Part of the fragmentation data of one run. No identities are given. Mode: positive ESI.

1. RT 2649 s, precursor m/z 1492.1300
706.6124:12 732.6082:100 734.5680:10 746.6886:13 758.5699:12 760.6338:99 774.6340:16 786.6393:12 943.7059:9 1433.1178:7

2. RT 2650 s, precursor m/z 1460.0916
692.6776:54 704.7238:26 716.5804:26 718.6080:74 742.7759:41 744.5896:24 768.5414:100 769.5083:28 770.7965:30 925.8065:23

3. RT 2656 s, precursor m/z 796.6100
183.9945:100 184.9760:12 185.9749:2 653.5568:2 654.6016:3 655.6026:25 737.6024:2 779.4722:2

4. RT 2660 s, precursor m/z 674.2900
311.2142:21 336.2840:4 364.2557:100 365.0815:2 656.4590:18 657.4639:8

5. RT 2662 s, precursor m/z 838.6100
184.0076:100 185.0073:22 186.0294:4 653.5685:42

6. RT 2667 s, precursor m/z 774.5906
184.0052:100 184.9371:5 198.0257:6 385.2618:20 390.2628:58 633.5460:6 650.5351:5 730.5685:6 731.5344:14 756.5712:8

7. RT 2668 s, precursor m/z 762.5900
184.0375:100 185.0450:31 186.0319:12 378.2861:12 385.2774:4

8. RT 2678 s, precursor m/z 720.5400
184.0296:37 184.9724:5 577.5682:10 578.5897:13 579.5447:100 580.1536:5

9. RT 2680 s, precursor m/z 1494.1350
733.5889:9 734.5942:92 748.6238:12 760.6116:100 761.6337:8 762.6631:4 774.6143:15 917.6688:6 943.6814:6 1435.1129:7

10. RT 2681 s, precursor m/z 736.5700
124.9991:5 184.0722:100 185.0758:25 186.0766:11

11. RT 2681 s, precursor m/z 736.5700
184.0108:100 185.0023:30 186.0053:14 378.2687:5

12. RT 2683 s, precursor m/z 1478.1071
692.5856:5 717.6271:5 718.5858:100 732.5981:14 734.6094:7 744.6292:10 760.5771:64 774.6257:14 943.6666:8 1419.1500:6

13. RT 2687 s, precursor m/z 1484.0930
718.6163:32 734.6330:50 735.6549:100 736.6639:52 749.7415:100 750.6782:87 766.6807:36 768.6952:22 933.7024:24 1425.1923:22

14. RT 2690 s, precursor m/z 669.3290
277.2433:8 295.2409:87 339.9754:27 650.9868:3 652.2601:100

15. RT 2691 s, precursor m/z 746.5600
184.0383:57 185.0273:3 577.5574:2 603.5851:8 604.6093:13 605.5680:100 606.2657:3 703.4853:12

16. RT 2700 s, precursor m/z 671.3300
278.3292:2 295.2520:38 296.3673:15 297.3143:14 340.0592:7 341.0095:5 342.0191:12 574.6208:3 652.6154:4 654.2928:100

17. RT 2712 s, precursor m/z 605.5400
247.2043:19 248.2297:10 265.2099:100 266.2116:51 267.2310:39 321.2478:20 322.2571:13 530.5103:11 531.5206:20 549.4813:13

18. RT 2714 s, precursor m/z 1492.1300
706.5863:17 732.6176:100 734.5861:9 746.6874:14 758.6086:11 760.6154:92 774.6786:18 786.7289:21 943.6969:8 1433.1479:10

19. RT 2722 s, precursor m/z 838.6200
184.0031:100 184.9821:22 185.9940:6 652.6301:2 653.5649:70

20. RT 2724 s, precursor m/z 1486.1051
577.6337:29 692.6580:43 718.6868:100 742.8311:30 756.6348:28 767.0057:27 768.8097:64 770.7562:28 794.6702:49 1427.0814:27

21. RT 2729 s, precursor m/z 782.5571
184.0720:89 599.5324:18 627.5994:3 641.5947:5 722.6843:2 723.5369:100 724.2728:5

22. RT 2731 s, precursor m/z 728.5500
363.2805:15 364.2729:80 365.2529:100 366.2482:41 390.2954:2 391.3340:3 392.3156:2 587.5501:12 669.5172:7 710.5825:26

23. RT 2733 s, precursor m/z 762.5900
184.0503:100 185.0504:29 186.0661:11 378.2903:9 385.3000:3

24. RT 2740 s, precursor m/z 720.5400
184.0027:42 185.0187:4 577.5765:10 578.5701:15 579.5507:100

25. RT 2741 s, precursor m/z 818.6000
184.0405:100 508.4525:3 550.3344:11 633.6104:28 677.5712:36 758.5014:4 759.5648:13

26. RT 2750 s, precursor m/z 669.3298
277.2633:7 295.2636:82 339.9865:26 613.5069:9 652.2415:100

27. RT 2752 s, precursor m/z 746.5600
184.0345:48 185.0241:2 603.5693:8 604.6141:13 605.5901:100 703.5275:6

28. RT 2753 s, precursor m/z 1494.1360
732.5423:5 733.6131:8 734.5898:84 748.6024:12 760.5889:100 761.5953:16 774.6035:16 917.7109:5 943.7625:8 1435.1288:6

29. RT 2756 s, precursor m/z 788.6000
184.0214:100 185.0141:26 186.0368:9 603.6751:11

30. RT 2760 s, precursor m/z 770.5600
184.0580:18 627.6287:9 628.6469:21 629.5836:100 630.3452:4

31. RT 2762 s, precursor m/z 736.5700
124.9991:5 184.0724:100 185.0760:27 186.0768:11

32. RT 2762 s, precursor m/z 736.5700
184.0120:100 185.0114:32 186.0189:13 376.3158:3 378.2711:8 718.5568:4

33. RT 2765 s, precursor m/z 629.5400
203.1332:3 204.0953:3 269.1911:4 270.2165:5 271.2006:4 341.2992:68 342.2897:100 343.2954:53 345.2528:5

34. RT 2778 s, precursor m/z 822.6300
184.0020:100 184.9858:5 637.5371:5 639.5052:6 681.5737:14 763.5399:14 764.5265:3

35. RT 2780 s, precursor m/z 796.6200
184.0291:68 185.0470:3 653.5864:8 654.6102:12 655.5938:100 737.5411:9

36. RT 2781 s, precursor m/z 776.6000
184.0329:100 185.0308:28 186.0246:10 387.2825:37 390.2665:94 392.2958:15 418.2978:7 591.5514:10 635.5647:10 758.5917:20

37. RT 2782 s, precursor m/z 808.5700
184.0296:100 185.0222:2 625.5559:11 653.5715:7 667.6569:2 749.5540:58

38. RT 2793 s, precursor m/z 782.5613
184.0323:84 599.5410:18 627.5780:84 641.5786:7 722.6783:3 723.5155:100 724.2346:4

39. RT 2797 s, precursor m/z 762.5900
184.0265:100 185.0129:27 186.0226:11 378.2638:2

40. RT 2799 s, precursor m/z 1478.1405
718.5782:86 732.6050:15 734.5719:19 744.5996:22 758.5540:4 760.5643:100 774.6162:14 901.7131:4 943.7124:9 1419.1025:6

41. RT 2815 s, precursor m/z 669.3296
277.2714:10 295.2515:92 339.9639:25 613.4116:30 650.8303:4 652.2230:100

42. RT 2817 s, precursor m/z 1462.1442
718.6153:91 719.2546:3 732.7223:12 744.6143:100 745.2659:3 758.6577:13 901.7854:5 927.6588:6 1403.2018:6

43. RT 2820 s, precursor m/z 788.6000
184.0133:100 184.9853:22 186.0089:7 603.5363:21 729.4732:2

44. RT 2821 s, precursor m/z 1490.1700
744.6155:73 745.6296:46 746.6420:100 758.6576:13 759.6576:8 760.6732:13 772.7191:7 927.7622:5 929.7771:6 1431.2445:7

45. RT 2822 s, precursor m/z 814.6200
184.0086:100 184.9996:23 186.0135:6 629.5926:21 673.5814:3 755.5630:4 771.5674:2

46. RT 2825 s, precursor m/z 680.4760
323.3077:4 324.2780:10 331.2807:4 535.6460:3 557.6574:3 568.4603:5 623.4370:21 624.4305:100 662.5696:16 663.4775:23

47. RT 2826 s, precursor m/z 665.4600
439.1996:4 440.2046:14 441.2061:15 495.2623:13 496.2658:71 497.2687:100 551.3299:2 552.3281:28 553.3314:69 609.3934:14

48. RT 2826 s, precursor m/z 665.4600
552.4058:6 553.3633:13 608.5504:28 609.4187:100 610.1763:4

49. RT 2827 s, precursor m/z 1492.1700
718.6217:65 732.6049:23 744.6511:39 745.6758:33 746.6350:100 747.6619:48 748.6239:55 760.6444:28 774.7358:69 1433.1549:14

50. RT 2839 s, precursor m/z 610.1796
149.0441:20 221.0831:34 239.0935:17 281.0496:17 285.0081:55 299.0601:26 355.0679:100 400.9823:13 418.9930:10 497.2691:20

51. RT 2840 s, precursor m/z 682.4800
264.2809:100 345.3431:23 520.5402:20 536.6067:51 558.5682:51 595.0737:17 626.5052:38 664.9266:43 665.6042:66 673.8675:48

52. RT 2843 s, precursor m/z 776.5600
91.0536:4 93.0695:5 119.0850:5 131.0847:4 184.0724:100 185.0759:24 186.0769:8 294.3136:11 385.2715:47 392.2898:18

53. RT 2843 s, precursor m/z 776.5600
184.0711:19 185.0555:4 385.2983:37 387.3319:2 390.3141:5 392.3029:100 393.0148:6 635.6127:3 758.6117:15

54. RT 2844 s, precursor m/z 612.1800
91.0570:30 149.0439:57 221.0831:58 285.0080:100 286.0082:48 287.0050:86 299.0597:39 301.0573:34 355.0678:41 357.0653:71

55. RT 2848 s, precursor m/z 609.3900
272.8968:2 384.1457:4 385.1437:5 439.2003:5 440.2043:23 441.2063:33 495.2641:4 496.2659:46 497.2691:100 553.3312:13

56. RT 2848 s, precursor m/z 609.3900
355.0652:35 371.0762:2 496.2917:4 497.2895:9 552.3708:24 553.3387:100 554.0837:4

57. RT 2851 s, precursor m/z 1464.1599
718.6190:64 719.6229:8 720.6108:28 732.6917:12 744.6407:20 745.7112:7 746.6168:100 760.6196:14 901.6544:6 1405.1681:7

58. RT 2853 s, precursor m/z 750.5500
184.0173:22 185.9990:7 359.2159:16 361.2186:16 364.2322:100 387.2803:47 390.2533:74 392.2518:52 609.5160:13 732.5457:36

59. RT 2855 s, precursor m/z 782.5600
184.0306:68 599.5466:11 627.5699:100 641.6006:28 723.5199:59

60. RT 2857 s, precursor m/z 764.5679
184.0300:23 373.3649:9 378.2663:100 387.2809:47 392.3845:15 404.2876:17 579.5374:11 623.5533:45 663.5659:11 746.6809:14

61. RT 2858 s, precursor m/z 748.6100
184.0248:100 185.0168:28 186.0148:10 364.2468:14 385.2570:7 730.5315:3

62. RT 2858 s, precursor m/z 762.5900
184.0138:100 184.9869:27 185.9927:11 378.2429:5 577.5179:9

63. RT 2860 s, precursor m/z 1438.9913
692.7965:11 693.6706:10 718.5817:59 719.6066:78 720.6515:100 721.7153:97 733.6407:9 734.7828:11 901.8292:7 902.6779:9

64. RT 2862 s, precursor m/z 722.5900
184.0205:100 185.0150:31 186.0169:12 364.2565:7 607.4373:3 663.4753:47

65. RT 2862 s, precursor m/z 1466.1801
719.6379:9 720.6011:86 721.6377:7 734.6357:14 746.6329:100 747.6127:14 748.7303:8 760.7032:16 903.7227:7 929.6636:8

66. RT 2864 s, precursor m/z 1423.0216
678.5382:13 706.5756:100 717.6027:13 718.7600:84 719.6138:54 720.6384:35 721.7173:69 732.6759:17 903.7598:43 930.0135:15

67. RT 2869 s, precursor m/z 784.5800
184.0520:100 185.0012:4 599.5622:2 600.5523:2 629.6134:11 643.5993:5 724.5793:9 725.5507:18

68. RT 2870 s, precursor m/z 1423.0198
685.5558:29 703.6897:38 704.5679:50 705.6741:22 718.4840:100 720.6194:96 721.2256:22 901.9093:20 903.7600:95 1321.6271:20

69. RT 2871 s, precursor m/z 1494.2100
720.6339:14 734.6786:12 746.6431:66 747.6375:100 748.6525:62 760.6133:20 761.6499:17 762.6527:13 774.6469:14 1435.2031:9

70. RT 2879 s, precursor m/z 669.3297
277.2894:7 295.2815:84 339.9999:26 557.4069:3 612.4426:9 613.4561:40 650.6933:4 652.2759:100

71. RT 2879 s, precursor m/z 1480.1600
720.6248:100 734.6047:29 746.6494:32 747.6300:6 748.6177:8 760.6024:75 761.6093:6 774.6089:12 943.6646:12 1421.1582:8

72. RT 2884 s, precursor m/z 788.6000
183.9972:100 184.9733:18 186.0013:6 603.5568:29

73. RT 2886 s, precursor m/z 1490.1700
718.6063:10 720.6168:12 744.6279:62 746.6464:100 758.6578:13 760.6439:11 770.6343:9 772.7294:17 927.7094:7 1431.1674:6

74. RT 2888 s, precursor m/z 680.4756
185.0944:6 323.0717:6 380.4105:6 568.2893:7 583.6179:10 624.5093:38 635.5000:7 644.6902:9 662.4550:55 663.5922:100

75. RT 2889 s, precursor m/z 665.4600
552.3751:6 553.3801:13 608.4900:24 609.4000:100 610.1703:4

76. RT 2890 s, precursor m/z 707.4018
184.0066:100 184.9674:14 266.2522:3 321.9697:25 333.3026:21 351.3183:87 566.5267:5 583.6091:2 688.7690:2 690.2930:57

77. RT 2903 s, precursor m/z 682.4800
264.2267:40 279.3223:13 441.2103:20 442.2834:16 502.5127:58 520.5877:19 562.5767:100 584.6071:84 664.6045:32 665.5818:45

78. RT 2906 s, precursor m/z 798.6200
184.0020:100 184.9901:20 185.9962:5 657.5656:10 664.4655:12 675.5615:3 739.5008:4 755.5203:28

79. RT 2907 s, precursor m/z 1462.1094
716.6240:33 718.7139:92 720.6786:21 732.8022:10 742.7963:14 744.7532:100 746.7252:45 760.7201:10 884.7957:11 1403.2612:16

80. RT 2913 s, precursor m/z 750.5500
184.0318:12 359.2375:11 361.2521:18 364.2478:100 387.2769:46 390.2754:68 392.2853:42 609.5488:15 707.5287:21 732.5725:29

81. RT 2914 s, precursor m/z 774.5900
184.0348:100 185.0061:11 186.0217:3 385.2685:4 390.2679:11 731.5826:7 756.6597:2

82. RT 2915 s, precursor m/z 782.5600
184.0073:96 422.2559:3 599.5206:16 627.5549:37 641.5870:44 723.5086:100

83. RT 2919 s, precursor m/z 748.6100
183.9925:100 184.9924:26 185.9928:10 364.2089:11 385.2284:5 730.4943:2

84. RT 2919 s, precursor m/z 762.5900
184.0227:100 185.0025:28 186.0036:11 378.2941:3 577.5470:7

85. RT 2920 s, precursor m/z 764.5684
184.0105:36 184.9815:12 186.0186:12 378.2581:100 387.2741:39 404.2642:9 406.3047:32 579.6093:9 623.5457:43 746.5586:24

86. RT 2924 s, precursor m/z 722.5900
184.0191:100 185.0021:30 185.9974:12 359.2420:4 364.2469:11 663.4720:18 704.4996:2 705.4931:3

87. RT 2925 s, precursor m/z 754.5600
361.2599:14 362.2833:26 363.2737:17 365.2619:6 390.3091:5 392.3066:62 393.2935:100 394.2802:56 613.5902:61 736.5909:32

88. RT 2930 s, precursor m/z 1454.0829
720.5847:100 721.5305:17 722.6453:10 732.6904:6 733.6831:10 734.6766:90 735.6777:6 746.6696:7 747.6860:15 748.6318:18

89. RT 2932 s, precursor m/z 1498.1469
734.8459:72 735.7134:54 736.6104:96 737.6242:40 738.7520:39 746.7839:54 761.7523:57 762.7141:100 763.8284:47 775.7020:54

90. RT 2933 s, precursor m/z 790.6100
184.0361:41 185.0322:9 186.0134:4 406.4009:5 605.5875:100 606.2057:4 649.5485:12 747.5995:4

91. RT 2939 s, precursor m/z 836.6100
184.0275:78 185.0334:4 651.5589:100 653.6212:4 776.7114:3 777.5900:20 778.6525:2

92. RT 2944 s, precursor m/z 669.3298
277.2816:6 295.2632:62 339.9818:19 557.3820:9 613.4684:100 614.0739:3 650.9409:3 652.2286:78

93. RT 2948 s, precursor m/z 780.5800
184.0059:10 387.2772:24 388.2806:41 389.2892:30 392.2842:71 393.2732:100 394.2832:51 419.2845:13 639.5764:50 762.5972:33

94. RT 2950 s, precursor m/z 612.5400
269.1486:9 307.2621:43 308.2711:44 355.0484:55 356.0403:45 357.0257:100 358.0304:19 520.5146:15 594.4614:33 595.3738:15

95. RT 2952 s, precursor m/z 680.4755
184.0803:5 539.6628:21 568.4307:8 583.4824:4 608.7716:5 623.4424:7 624.3948:100 643.2762:4 662.4647:58 663.4359:33

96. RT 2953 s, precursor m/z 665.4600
552.3724:6 553.3464:13 608.4608:22 609.4044:100 610.1974:4

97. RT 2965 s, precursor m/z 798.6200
184.0049:100 185.0071:16 186.0097:4 657.6106:14 739.5946:3 755.5616:4

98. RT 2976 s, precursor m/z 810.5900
184.0146:38 625.5364:2 627.5557:18 750.5958:3 751.5427:100 752.5848:3

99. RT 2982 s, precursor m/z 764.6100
184.0085:100 184.9773:28 185.9983:11 378.2553:3 623.5222:4

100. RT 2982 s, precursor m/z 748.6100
184.0304:100 185.0130:24 186.0127:9 364.2427:48 385.2748:18 390.2598:3 607.5687:4 730.5570:9

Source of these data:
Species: Homo sapiens
Acquired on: LTQ Orbitrap Velos
Preparation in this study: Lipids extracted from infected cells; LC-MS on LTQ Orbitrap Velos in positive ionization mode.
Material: cells
Method: lipidomics, positive ionization, LTQ Orbitrap Velos
Dose: MOI 5
Time: 12 h post-infection
Treatment: icSARS-CoV infection
Strain: 2B4
Title: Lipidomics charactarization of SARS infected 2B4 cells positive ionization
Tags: proteomics
MassIVE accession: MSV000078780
